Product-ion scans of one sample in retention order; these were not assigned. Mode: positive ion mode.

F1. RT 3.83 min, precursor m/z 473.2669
mass/charge | RelativeIntensity
89.0583 | 24
125.0940 | 43
133.0955 | 20
177.1104 | 17
189.1107 | 16
213.1056 | 18
215.1281 | 99
217.1075 | 14
227.1329 | 16
229.1224 | 18
269.1398 | 17
303.1835 | 15
354.1961 | 17
377.2313 | 14
388.2107 | 18
391.2342 | 14
397.1825 | 15
398.7131 | 14
417.2716 | 13
420.2345 | 17
453.2634 | 25
464.2599 | 100
464.7590 | 75
465.2672 | 15
470.2423 | 14
470.7297 | 25
471.2190 | 22
471.2506 | 23

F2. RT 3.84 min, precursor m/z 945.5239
mass/charge | RelativeIntensity
133.0879 | 2
177.1151 | 2
215.1239 | 3
216.1226 | 1
222.0629 | 1
237.0742 | 1
248.1296 | 1
257.0668 | 1
303.1761 | 1
330.2033 | 1
359.1237 | 1
428.2379 | 1
435.2533 | 1
442.9710 | 1
479.2508 | 1
535.3201 | 1
555.2875 | 1
757.4144 | 1
758.4229 | 1
924.5103 | 1
941.4747 | 1
941.5715 | 3
942.3187 | 1
942.4398 | 1
942.5812 | 2
943.5058 | 1
943.5715 | 1
945.5234 | 100

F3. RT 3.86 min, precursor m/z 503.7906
mass/charge | RelativeIntensity
89.0560 | 19
125.0910 | 13
133.0839 | 37
143.1054 | 12
162.8740 | 10
177.1141 | 13
189.1142 | 24
197.1145 | 18
215.1278 | 100
216.1286 | 10
259.1515 | 20
301.1308 | 12
341.1617 | 11
410.2340 | 19
418.2026 | 13
419.2177 | 11
420.2268 | 16
442.2433 | 17
442.7411 | 16
464.2616 | 15
480.7090 | 11
484.2877 | 15
485.2267 | 11
486.2770 | 89
486.7723 | 52
487.2289 | 14
487.2731 | 37
501.2595 | 12

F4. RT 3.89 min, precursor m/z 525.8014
mass/charge | RelativeIntensity
89.0581 | 20
90.0620 | 10
121.0767 | 18
125.0913 | 10
131.0692 | 10
133.0840 | 47
169.0849 | 12
171.1008 | 15
215.1263 | 100
215.1610 | 10
229.1394 | 18
259.1576 | 22
303.1826 | 12
313.1717 | 11
410.2569 | 10
440.2252 | 9
486.7788 | 9
497.2936 | 13
505.7985 | 19
506.3049 | 10
508.2858 | 88
508.7802 | 23
517.2920 | 18
517.7962 | 12
523.2410 | 18
523.2915 | 37
524.2029 | 12
524.2783 | 19

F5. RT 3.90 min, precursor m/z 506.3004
mass/charge | RelativeIntensity
89.0604 | 40
93.0718 | 6
121.0743 | 17
133.0843 | 29
153.0872 | 5
173.0978 | 5
177.1109 | 20
185.1213 | 5
189.1098 | 16
190.1105 | 5
197.1177 | 8
199.1300 | 13
207.0505 | 6
215.1258 | 100
216.1298 | 9
259.1497 | 13
303.1743 | 7
305.1774 | 6
347.1991 | 10
391.2357 | 10
420.2285 | 7
486.2882 | 7
486.7690 | 5
489.2611 | 6
497.2979 | 14
503.2786 | 27
503.7567 | 11
504.2773 | 25

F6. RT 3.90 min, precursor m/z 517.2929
mass/charge | RelativeIntensity
89.0578 | 22
97.0986 | 14
121.0733 | 21
125.0955 | 27
127.0792 | 9
133.0845 | 14
137.0594 | 9
171.1026 | 11
189.1104 | 12
215.1278 | 100
221.1388 | 10
249.1861 | 8
259.1595 | 8
303.1807 | 11
304.1379 | 9
312.1924 | 11
393.2101 | 9
398.7313 | 8
411.2263 | 11
420.2334 | 11
442.2426 | 9
457.1717 | 8
486.2727 | 9
497.2915 | 9
508.2847 | 29
508.7862 | 24
514.2958 | 9
515.2804 | 22

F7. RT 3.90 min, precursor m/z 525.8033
mass/charge | RelativeIntensity
89.0587 | 35
95.0516 | 9
101.0579 | 9
117.0692 | 6
121.0684 | 10
125.0945 | 9
133.0837 | 13
177.1114 | 17
189.1150 | 8
197.1177 | 6
207.0547 | 7
215.1272 | 100
216.1277 | 11
221.1288 | 6
223.1389 | 6
259.1605 | 14
295.1706 | 8
303.1788 | 7
347.2084 | 6
392.2307 | 6
405.2290 | 9
442.2396 | 6
464.2590 | 6
506.2987 | 6
508.2882 | 20
508.7888 | 25
519.3062 | 7
523.2945 | 16

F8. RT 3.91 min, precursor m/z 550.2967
mass/charge | RelativeIntensity
89.0580 | 3
133.0836 | 4
171.1004 | 3
177.1121 | 2
189.1120 | 2
199.1281 | 1
215.1267 | 12
216.1359 | 1
221.1344 | 1
251.1297 | 1
301.1591 | 2
347.2121 | 2
433.2464 | 1
440.2286 | 2
442.2423 | 1
464.2597 | 2
486.2760 | 1
530.2981 | 9
530.8026 | 9
531.2982 | 2
539.8076 | 2
541.8110 | 2
547.2902 | 28
547.7894 | 16
548.2212 | 1
548.2946 | 9
548.7835 | 2
550.2957 | 100

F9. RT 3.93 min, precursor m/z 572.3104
mass/charge | RelativeIntensity
89.0604 | 7
125.0956 | 4
189.1145 | 2
197.1152 | 4
207.0537 | 3
215.1280 | 13
216.1321 | 5
218.1186 | 2
245.1314 | 2
251.1281 | 2
257.1483 | 2
259.1527 | 2
273.1613 | 3
398.2198 | 2
420.2332 | 2
437.2459 | 2
464.2540 | 2
537.3440 | 3
552.3081 | 8
552.8160 | 5
553.3105 | 5
561.3230 | 2
561.8320 | 3
569.3033 | 17
569.8035 | 12
570.2887 | 5
570.3362 | 2
572.3113 | 100

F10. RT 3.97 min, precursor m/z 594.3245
mass/charge | RelativeIntensity
89.0608 | 6
101.0604 | 2
121.0732 | 3
133.0850 | 8
145.0833 | 3
177.1120 | 6
181.0448 | 2
189.1132 | 4
215.1262 | 30
229.1250 | 2
259.1528 | 6
277.0862 | 3
391.2323 | 3
449.2442 | 2
464.2558 | 2
491.2634 | 2
574.3214 | 12
574.8191 | 6
576.3329 | 2
579.2740 | 2
583.3302 | 4
583.8431 | 3
585.3445 | 3
585.8529 | 3
591.3185 | 21
591.8179 | 9
592.3257 | 8
594.3236 | 100

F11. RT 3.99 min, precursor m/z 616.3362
mass/charge | RelativeIntensity
89.0599 | 6
133.0749 | 4
177.1099 | 5
197.1181 | 3
204.9652 | 4
215.1273 | 19
229.1344 | 4
244.9207 | 4
245.9381 | 7
247.9302 | 4
259.1545 | 5
274.9311 | 3
291.9367 | 5
292.9208 | 3
309.9471 | 4
331.9526 | 8
351.9629 | 4
413.9759 | 8
477.9927 | 7
481.2610 | 3
540.0046 | 12
596.3378 | 11
596.8441 | 6
605.3408 | 3
613.3274 | 13
613.8336 | 11
614.3387 | 11
616.3351 | 100

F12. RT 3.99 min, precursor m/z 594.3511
mass/charge | RelativeIntensity
89.0607 | 42
121.0768 | 11
125.0961 | 11
133.0851 | 46
145.0838 | 9
165.0856 | 8
171.1073 | 9
177.1120 | 17
189.1124 | 13
199.1310 | 13
215.1274 | 100
216.1318 | 20
259.1552 | 10
267.1587 | 10
293.1739 | 8
303.1681 | 10
347.2050 | 9
371.1703 | 10
401.2238 | 9
435.2533 | 12
574.3197 | 14
583.8242 | 8
585.3470 | 12
591.3240 | 50
591.8353 | 10
592.3058 | 26
592.3342 | 22
592.8093 | 9

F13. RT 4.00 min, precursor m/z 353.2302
mass/charge | RelativeIntensity
107.0872 | 3
120.0778 | 3
121.0657 | 5
125.1048 | 3
129.0677 | 2
130.0754 | 4
131.0781 | 2
149.0997 | 3
165.1257 | 2
169.0652 | 3
171.1228 | 3
172.9480 | 3
183.0353 | 2
183.1170 | 3
187.1084 | 3
193.0810 | 3
223.0977 | 4
247.0798 | 4
251.1195 | 4
257.0968 | 4
264.1057 | 3
278.1432 | 3
300.1596 | 3
301.1661 | 3
333.1840 | 6
351.1593 | 3
351.2117 | 27
353.2289 | 100

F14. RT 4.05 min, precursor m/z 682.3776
mass/charge | RelativeIntensity
89.0585 | 20
133.0833 | 10
139.0786 | 6
150.0822 | 6
197.1138 | 6
215.1270 | 34
216.1322 | 12
251.0781 | 12
267.1585 | 6
331.1479 | 8
342.1393 | 6
347.1977 | 8
350.2075 | 6
351.2097 | 10
353.2298 | 37
354.2358 | 7
387.1926 | 6
443.2033 | 6
483.2716 | 6
649.8705 | 8
662.8787 | 6
662.9091 | 8
663.3633 | 7
671.8941 | 7
679.3820 | 43
679.8918 | 40
680.3882 | 33
682.3727 | 100

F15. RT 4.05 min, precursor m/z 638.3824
mass/charge | RelativeIntensity
89.0612 | 17
107.0843 | 11
133.0853 | 17
151.0738 | 11
175.1003 | 11
177.1122 | 17
184.0733 | 24
189.1170 | 22
199.1392 | 13
204.1093 | 14
215.1261 | 67
259.1573 | 16
297.1835 | 11
303.1857 | 16
306.1638 | 11
336.9375 | 13
351.1861 | 11
369.2178 | 13
375.2158 | 17
391.2321 | 13
439.1785 | 12
452.2757 | 11
452.3216 | 13
607.3242 | 14
627.8501 | 11
635.3756 | 100
635.8480 | 13
636.3524 | 45

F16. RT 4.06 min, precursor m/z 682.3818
mass/charge | RelativeIntensity
89.0560 | 11
133.0892 | 10
138.0973 | 4
141.0871 | 4
160.0360 | 4
177.0960 | 5
177.1190 | 5
184.0666 | 5
209.1261 | 6
215.1262 | 24
216.1286 | 10
239.0017 | 4
281.1210 | 5
303.1804 | 7
343.1986 | 5
349.1988 | 5
351.2121 | 10
353.2274 | 10
494.3053 | 5
525.2864 | 5
633.3534 | 4
647.2959 | 5
661.1039 | 5
662.3735 | 5
679.3867 | 28
679.8964 | 14
680.4000 | 17
682.3727 | 100

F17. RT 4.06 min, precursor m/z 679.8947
mass/charge | RelativeIntensity
131.0440 | 10
133.0867 | 37
152.0593 | 12
173.0523 | 11
177.1297 | 16
197.1212 | 11
199.1394 | 10
215.1279 | 100
259.1458 | 10
282.1129 | 11
283.1692 | 11
314.1206 | 11
335.1752 | 11
351.2140 | 21
353.2293 | 33
355.1682 | 10
387.2282 | 14
483.2711 | 11
488.2600 | 10
493.2722 | 12
657.8900 | 15
664.3857 | 11
673.4141 | 17
676.3721 | 13
677.3263 | 16
677.3804 | 29
677.9327 | 12
678.3770 | 24

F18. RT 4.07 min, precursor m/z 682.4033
mass/charge | RelativeIntensity
89.0598 | 31
122.0900 | 15
133.0834 | 34
175.1003 | 18
177.1137 | 15
189.1074 | 12
192.0708 | 16
199.1354 | 21
201.1465 | 12
215.1262 | 49
223.0908 | 18
247.0817 | 15
279.1575 | 12
303.1833 | 21
341.0979 | 12
342.2025 | 13
347.2031 | 14
353.2294 | 19
355.1117 | 15
431.2324 | 12
475.2865 | 13
493.2801 | 15
603.4511 | 13
649.8754 | 17
679.3728 | 100
679.8920 | 24
680.3600 | 27
680.3958 | 29

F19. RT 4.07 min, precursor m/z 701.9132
mass/charge | RelativeIntensity
101.0621 | 13
107.0839 | 12
166.9797 | 13
207.1454 | 12
211.1288 | 13
213.1134 | 12
215.1265 | 100
229.1444 | 17
239.1645 | 15
259.1465 | 16
259.1711 | 12
291.1537 | 13
297.1029 | 14
309.1174 | 12
311.1220 | 12
321.0513 | 14
346.1497 | 13
354.2322 | 14
361.1501 | 12
367.2045 | 14
373.1399 | 12
445.2589 | 16
537.3060 | 15
684.3193 | 16
693.3899 | 16
696.8379 | 17
699.4363 | 16
700.3500 | 24

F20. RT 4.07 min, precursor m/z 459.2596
mass/charge | RelativeIntensity
125.0946 | 17
127.1238 | 12
133.0606 | 11
135.0802 | 17
148.1246 | 16
149.0972 | 16
163.1158 | 14
181.0737 | 11
191.1008 | 12
201.1246 | 15
204.0805 | 23
205.0880 | 16
207.1213 | 14
217.1630 | 13
227.1278 | 28
287.1593 | 10
289.1562 | 12
293.1473 | 13
297.1316 | 10
301.1671 | 10
315.1276 | 10
335.1085 | 10
343.1943 | 12
383.0528 | 13
404.2239 | 13
448.2086 | 11
457.2507 | 14
459.2592 | 100

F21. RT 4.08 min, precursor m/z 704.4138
mass/charge | RelativeIntensity
89.0592 | 22
133.0854 | 91
187.1124 | 22
189.1109 | 22
206.1129 | 27
215.1272 | 65
216.1319 | 27
239.1486 | 25
247.1061 | 21
252.1679 | 21
285.0973 | 28
333.1718 | 22
339.1379 | 23
365.1400 | 22
375.1778 | 33
391.2392 | 22
491.2433 | 22
522.2513 | 23
615.3382 | 23
685.3743 | 22
686.3524 | 22
693.4081 | 23
694.4019 | 32
701.3414 | 38
701.3918 | 100
701.9055 | 60
702.3889 | 69
702.4219 | 59

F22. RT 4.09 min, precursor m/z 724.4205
mass/charge | RelativeIntensity
125.0978 | 35
163.0638 | 37
184.0754 | 42
185.0900 | 51
215.1271 | 100
223.0776 | 38
223.1329 | 42
238.1326 | 51
249.0650 | 34
250.1209 | 47
288.1329 | 38
300.1995 | 41
303.0858 | 55
303.2046 | 34
323.1618 | 40
332.1906 | 36
363.2127 | 38
379.2475 | 34
430.0887 | 43
446.6536 | 45
497.2734 | 51
526.2870 | 40
561.2961 | 41
721.3801 | 78
721.4464 | 87
722.4093 | 35
722.8418 | 37
724.4205 | 56

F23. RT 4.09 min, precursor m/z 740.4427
mass/charge | RelativeIntensity
184.0717 | 100
215.1312 | 8
257.1425 | 8
259.1208 | 15
279.0973 | 8
301.1983 | 8
317.1323 | 11
333.1542 | 7
347.1718 | 8
379.1154 | 7
379.2019 | 8
397.0990 | 7
415.1987 | 7
425.2152 | 7
437.1832 | 7
511.7865 | 7
537.1780 | 7
551.2689 | 7
551.7621 | 7
565.2644 | 8
583.3007 | 8
600.2451 | 7
705.4025 | 10
736.9367 | 12
737.3502 | 13
737.4258 | 20
738.3904 | 9
740.4372 | 27

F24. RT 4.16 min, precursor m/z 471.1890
mass/charge | RelativeIntensity
121.1092 | 9
125.0955 | 13
151.0589 | 9
165.0889 | 14
171.0260 | 9
175.1502 | 9
189.0493 | 12
209.0449 | 10
213.1093 | 19
227.0558 | 28
245.0686 | 28
263.0787 | 34
283.0846 | 9
283.1075 | 11
295.1913 | 9
301.0946 | 41
308.1539 | 12
312.1640 | 9
318.1550 | 9
319.1126 | 18
329.1327 | 11
418.1573 | 11
435.2911 | 13
455.1665 | 9
455.2252 | 10
468.3003 | 12
469.1945 | 18
471.1913 | 100

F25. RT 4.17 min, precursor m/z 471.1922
mass/charge | RelativeIntensity
95.0880 | 9
109.1023 | 7
123.0812 | 9
151.1122 | 8
175.1125 | 7
177.1327 | 8
189.0463 | 14
203.1033 | 9
213.1177 | 11
227.0575 | 12
227.1304 | 22
245.0639 | 24
248.1008 | 7
268.1755 | 7
299.1479 | 10
301.0949 | 15
302.0898 | 7
304.1373 | 7
319.1077 | 11
353.2270 | 8
365.1453 | 7
419.2792 | 8
451.3062 | 7
453.2384 | 7
468.2719 | 9
469.2408 | 19
469.2717 | 11
471.1878 | 100

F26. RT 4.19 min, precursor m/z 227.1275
mass/charge | RelativeIntensity
97.0983 | 8
107.0838 | 6
125.0996 | 17
127.0733 | 6
139.1094 | 5
151.0674 | 7
153.0892 | 6
169.0582 | 6
185.1013 | 12
191.1021 | 6
191.1396 | 19
205.0923 | 24
209.1503 | 12
210.1550 | 9
212.1037 | 9
227.1247 | 100

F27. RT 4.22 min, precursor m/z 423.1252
mass/charge | RelativeIntensity
81.0682 | 25
95.0896 | 43
109.0638 | 21
139.1111 | 90
149.0964 | 20
171.0113 | 19
177.0899 | 20
200.1577 | 24
201.1464 | 22
211.0996 | 39
235.1259 | 31
260.1160 | 27
285.0197 | 94
286.3223 | 22
287.0284 | 27
316.1798 | 22
317.1794 | 23
328.2362 | 24
349.2592 | 21
359.2560 | 21
403.0270 | 23
407.2622 | 29
420.2809 | 20
420.7339 | 31
420.7994 | 26
421.2154 | 50
421.2519 | 95
423.1266 | 100

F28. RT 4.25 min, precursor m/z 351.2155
mass/charge | RelativeIntensity
99.0734 | 3
109.1032 | 4
115.0462 | 3
125.0989 | 3
128.0520 | 2
160.9569 | 5
181.1271 | 3
195.0395 | 3
195.0635 | 5
222.1162 | 6
223.0962 | 3
225.1105 | 6
235.0854 | 3
245.0682 | 4
247.9357 | 5
263.1254 | 4
280.1038 | 4
287.1953 | 3
290.1426 | 3
302.0523 | 3
306.2271 | 4
307.0933 | 3
308.0913 | 3
313.0954 | 3
321.1551 | 3
331.2026 | 3
349.2008 | 25
351.2126 | 100

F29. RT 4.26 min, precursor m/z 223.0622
mass/charge | RelativeIntensity
75.0193 | 25
98.9719 | 20
119.0734 | 21
120.0751 | 20
133.0942 | 40
137.0544 | 25
137.0958 | 34
145.1009 | 29
149.0872 | 20
153.0900 | 21
158.9688 | 40
163.0848 | 27
165.1593 | 23
177.0491 | 27
180.0731 | 27
187.0291 | 23
191.0064 | 20
192.0362 | 22
207.0391 | 37
209.0104 | 26
215.9966 | 21
216.9988 | 26
223.0608 | 100

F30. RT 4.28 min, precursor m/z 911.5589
mass/charge | RelativeIntensity
139.0760 | 2
169.0845 | 4
189.0820 | 3
199.1320 | 6
216.1285 | 3
273.1572 | 2
298.0931 | 3
335.1537 | 2
337.0750 | 3
371.2032 | 3
379.2253 | 3
393.2302 | 2
455.2241 | 4
483.2458 | 3
498.2645 | 3
511.2955 | 3
558.6581 | 3
561.3480 | 3
583.3158 | 2
595.8118 | 3
715.7772 | 3
859.3988 | 3
907.4122 | 3
907.5383 | 5
907.6642 | 3
909.5247 | 7
909.5775 | 3
911.5563 | 100
